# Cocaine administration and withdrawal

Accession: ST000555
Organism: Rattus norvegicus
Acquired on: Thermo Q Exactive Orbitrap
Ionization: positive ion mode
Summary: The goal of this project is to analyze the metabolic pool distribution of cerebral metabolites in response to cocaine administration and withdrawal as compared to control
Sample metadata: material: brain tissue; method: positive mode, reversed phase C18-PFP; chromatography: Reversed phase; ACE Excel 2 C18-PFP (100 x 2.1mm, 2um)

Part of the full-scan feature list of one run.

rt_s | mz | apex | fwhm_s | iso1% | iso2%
160 | 597.8 | 7.5e4 | 3 | - | -
160 | 856.8 | 5.4e4 | 3 | - | -
160 | 699.7 | 4.9e4 | 2 | - | -
160 | 82.9 | 3.3e4 | 5 | - | -
160 | 429.9 | 3.1e4 | 1 | - | -
161 | 451.9 | 7.6e4 | 2 | - | -
161 | 752.0 | 6.2e4 | 3 | - | -
161 | 673.9 | 4.0e4 | 4 | - | -
161 | 878.9 | 2.9e4 | 6 | 49 | -
161 | 915.9 | 2.6e4 | 2 | - | -
161 | 751.3 | 1.0e5 | 3 | - | -
161 | 259.8 | 8.6e4 | 3 | 28 | -
161 | 896.4 | 5.7e4 | 2 | 31 | -
161 | 856.1 | 4.5e4 | 4 | - | -
161 | 817.7 | 4.2e4 | 2 | - | -
161 | 777.2 | 4.0e4 | 4 | - | -
161 | 261.9 | 3.7e4 | 3 | - | -
161 | 350.0 | 8.0e4 | 3 | - | -
161 | 156.2 | 4.9e4 | 2 | - | -
161 | 721.9 | 4.3e4 | 2 | - | -
161 | 353.0 | 4.0e4 | 2 | - | -
161 | 724.5 | 3.9e4 | 3 | - | -
161 | 288.3 | 3.8e4 | 3 | - | -
161 | 289.2 | 3.3e4 | 2 | - | -
161 | 386.0 | 3.2e4 | 3 | - | -
161 | 384.0 | 3.1e4 | 3 | - | -
161 | 313.0 | 3.1e4 | 4 | - | -
161 | 403.7 | 3.0e4 | 2 | - | -
161 | 650.6 | 2.8e4 | 5 | - | -
162 | 350.9 | 1.1e5 | 3 | - | -
162 | 154.2 | 1.0e5 | 2 | - | -
162 | 348.0 | 9.6e4 | 3 | - | -
162 | 231.1 | 9.2e4 | 2 | - | -
162 | 369.8 | 7.1e4 | 2 | - | -
162 | 919.7 | 6.9e4 | 2 | - | -
162 | 331.0 | 6.2e4 | 2 | - | -
162 | 343.9 | 5.7e4 | 2 | - | -
162 | 352.1 | 4.2e4 | 2 | - | -
162 | 460.8 | 3.8e4 | 4 | - | -
162 | 850.8 | 3.7e4 | 2 | - | -
162 | 347.3 | 3.4e4 | 3 | - | -
162 | 329.7 | 3.1e4 | 4 | - | -
162 | 770.9 | 2.9e4 | 2 | - | -
162 | 511.2 | 2.8e4 | 5 | - | -
162 | 982.5 | 2.7e4 | 4 | - | -
162 | 976.5 | 3.5e4 | 3 | - | -
163 | 931.4 | 8.7e4 | 2 | 53 | -
163 | 938.6 | 5.0e4 | 2 | - | -
163 | 598.6 | 2.9e4 | 5 | - | -
163 | 742.4 | 2.6e4 | 2 | - | -
163 | 95.4 | 9.3e4 | 6 | - | -
163 | 705.2 | 5.4e4 | 3 | 59 | -
163 | 680.1 | 5.1e4 | 2 | - | -
163 | 704.2 | 4.8e4 | 3 | - | -
163 | 720.1 | 4.6e4 | 5 | - | -
163 | 959.0 | 4.4e4 | 3 | - | -
163 | 658.5 | 3.7e4 | 3 | - | -
163 | 661.9 | 3.6e4 | 3 | - | -
163 | 576.9 | 3.5e4 | 2 | - | -
163 | 715.6 | 3.2e4 | 2 | - | -
163 | 701.0 | 3.0e4 | 3 | - | -
163 | 906.7 | 2.9e4 | 8 | - | -
163 | 711.6 | 2.8e4 | 3 | 69 | -
163 | 727.5 | 2.8e4 | 4 | - | -
164 | 865.7 | 8.6e4 | 2 | 52 | -
164 | 554.7 | 7.1e4 | 3 | - | -
164 | 672.3 | 7.0e4 | 1 | - | -
164 | 881.4 | 7.0e4 | 2 | 37 | -
164 | 562.5 | 5.3e4 | 2 | - | -
164 | 834.8 | 5.1e4 | 2 | - | -
164 | 648.0 | 4.6e4 | 3 | - | -
164 | 696.8 | 4.6e4 | 4 | - | -
164 | 527.7 | 4.5e4 | 1 | - | -
164 | 577.7 | 4.4e4 | 3 | - | -
164 | 947.4 | 4.4e4 | 6 | 62 | -
164 | 659.1 | 4.1e4 | 3 | - | -
164 | 908.1 | 3.6e4 | 3 | - | -
164 | 530.7 | 3.4e4 | 2 | - | -
164 | 892.4 | 3.0e4 | 4 | - | -
164 | 943.8 | 2.8e4 | 2 | - | -
164 | 709.6 | 2.8e4 | 3 | - | -
164 | 895.3 | 2.8e4 | 2 | - | -
164 | 684.5 | 2.7e4 | 2 | - | -
164 | 692.6 | 9.3e4 | 2 | 43 | -
164 | 836.9 | 8.9e4 | 5 | - | -
164 | 536.0 | 7.0e4 | 3 | - | -
164 | 457.3 | 4.0e4 | 3 | 26 | -
164 | 706.9 | 3.5e4 | 4 | 61 | -
164 | 556.1 | 3.0e4 | 6 | - | -
164 | 748.9 | 2.7e4 | 3 | - | -
164 | 815.6 | 5.4e4 | 4 | - | -
164 | 561.7 | 4.3e4 | 5 | - | -
164 | 339.2 | 4.1e4 | 2 | - | -
164 | 646.2 | 4.0e4 | 2 | - | -
164 | 717.4 | 3.9e4 | 3 | - | -
164 | 837.6 | 3.9e4 | 3 | - | -
164 | 662.3 | 3.8e4 | 5 | 67 | -
164 | 677.2 | 3.5e4 | 2 | - | -
164 | 567.8 | 3.0e4 | 3 | - | -
164 | 718.1 | 2.9e4 | 4 | - | -
164 | 340.3 | 2.7e4 | 3 | - | -
164 | 641.2 | 2.7e4 | 6 | - | -
164 | 847.5 | 2.6e4 | 2 | - | -
165 | 495.6 | 8.5e4 | 3 | - | -
165 | 815.1 | 7.2e4 | 2 | - | -
165 | 373.1 | 6.7e4 | 3 | - | -
165 | 618.4 | 4.4e4 | 4 | - | -
165 | 824.3 | 4.1e4 | 5 | - | -
165 | 752.4 | 3.6e4 | 4 | - | -
165 | 617.9 | 3.5e4 | 5 | - | -
165 | 558.2 | 3.4e4 | 5 | - | -
165 | 840.6 | 3.4e4 | 4 | - | -
165 | 544.1 | 2.8e4 | 3 | - | -
165 | 716.5 | 2.7e4 | 2 | - | -
165 | 238.1 | 7.4e4 | 2 | - | -
165 | 165.3 | 6.8e4 | 8 | - | -
165 | 660.4 | 5.8e4 | 5 | - | -
165 | 240.2 | 3.1e4 | 3 | - | -
165 | 631.9 | 3.0e4 | 3 | - | -
165 | 912.0 | 2.9e4 | 4 | - | -
165 | 594.4 | 4.1e4 | 2 | - | -
165 | 323.3 | 2.8e4 | 2 | - | -
165 | 628.3 | 2.7e4 | 2 | - | -
166 | 743.0 | 7.6e4 | 3 | 45 | -
166 | 719.7 | 4.6e4 | 2 | - | -
166 | 780.1 | 3.2e4 | 4 | - | -
166 | 792.3 | 3.0e4 | 3 | - | -
166 | 745.1 | 2.8e4 | 6 | - | -
166 | 683.2 | 2.8e4 | 3 | - | -
166 | 178.1 | 8.7e4 | 2 | - | -
166 | 161.1 | 7.1e4 | 3 | - | -
166 | 183.2 | 4.1e4 | 21 | - | -
166 | 531.4 | 3.6e4 | 5 | - | -
166 | 869.5 | 3.5e4 | 8 | - | -
166 | 753.2 | 3.5e4 | 2 | - | -
166 | 750.9 | 3.4e4 | 4 | - | -
166 | 895.9 | 3.2e4 | 2 | - | -
166 | 621.2 | 3.0e4 | 2 | - | -
167 | 563.6 | 7.1e4 | 5 | - | -
167 | 789.8 | 5.6e4 | 5 | - | -
167 | 493.7 | 5.4e4 | 3 | - | -
167 | 248.1 | 4.8e4 | 3 | - | -
167 | 612.9 | 4.8e4 | 3 | - | -
167 | 630.0 | 4.1e4 | 3 | - | -
167 | 928.3 | 4.1e4 | 3 | - | -
167 | 816.6 | 3.5e4 | 3 | - | -
167 | 772.6 | 2.6e4 | 2 | - | -
167 | 936.1 | 2.6e4 | 4 | 91 | -
167 | 985.9 | 1.0e5 | 3 | 72 | -
167 | 619.7 | 5.4e4 | 3 | - | -
167 | 600.9 | 4.7e4 | 2 | 38 | -
167 | 869.1 | 3.7e4 | 8 | - | -
167 | 817.0 | 3.6e4 | 6 | - | -
167 | 872.6 | 3.4e4 | 3 | - | -
167 | 643.3 | 3.3e4 | 3 | - | -
167 | 803.8 | 2.9e4 | 3 | - | -
167 | 803.3 | 2.9e4 | 6 | 69 | -
167 | 982.6 | 2.8e4 | 1 | - | -
167 | 622.9 | 2.8e4 | 3 | - | -
167 | 614.3 | 2.6e4 | 5 | - | -
167 | 893.2 | 2.6e4 | 4 | - | -
168 | 492.2 | 1.2e5 | 3 | - | -
168 | 882.2 | 8.3e4 | 3 | - | -
168 | 521.9 | 6.7e4 | 3 | 25 | -
168 | 873.0 | 5.7e4 | 3 | - | -
168 | 371.2 | 5.0e4 | 2 | - | -
168 | 647.9 | 4.9e4 | 2 | - | -
168 | 393.2 | 4.7e4 | 3 | - | -
168 | 870.0 | 4.6e4 | 5 | - | -
168 | 430.3 | 4.1e4 | 2 | 33 | -
168 | 980.6 | 4.0e4 | 2 | - | -
168 | 229.1 | 3.4e4 | 2 | - | -
168 | 731.0 | 3.3e4 | 3 | - | -
168 | 216.1 | 2.8e4 | 4 | - | -
168 | 610.0 | 2.6e4 | 9 | - | -
168 | 979.5 | 2.6e4 | 2 | - | -
168 | 969.6 | 8.9e4 | 1 | - | -
168 | 727.8 | 8.0e4 | 2 | - | -
168 | 699.2 | 7.6e4 | 2 | - | -
168 | 524.2 | 6.6e4 | 3 | - | -
168 | 340.3 | 4.7e4 | 2 | - | -
168 | 634.7 | 4.3e4 | 3 | - | -
168 | 561.2 | 4.3e4 | 2 | - | -
168 | 454.3 | 3.8e4 | 4 | - | -
168 | 836.0 | 3.4e4 | 3 | - | -
168 | 827.6 | 2.6e4 | 7 | - | -
168 | 149.1 | 1.1e5 | 9 | - | -
168 | 768.2 | 9.9e4 | 2 | 31 | -
168 | 574.6 | 9.3e4 | 3 | 35 | -
168 | 550.3 | 8.9e4 | 3 | 28 | -
168 | 897.4 | 8.3e4 | 2 | 43 | -
168 | 615.0 | 6.2e4 | 6 | - | -
168 | 556.5 | 6.2e4 | 2 | - | -
168 | 636.4 | 4.7e4 | 5 | - | -
168 | 839.2 | 4.7e4 | 4 | - | -
168 | 761.8 | 4.3e4 | 5 | - | -
168 | 733.1 | 4.2e4 | 5 | - | -
168 | 950.2 | 3.7e4 | 4 | - | -
168 | 223.2 | 3.7e4 | 8 | - | -
168 | 701.4 | 3.7e4 | 2 | - | -
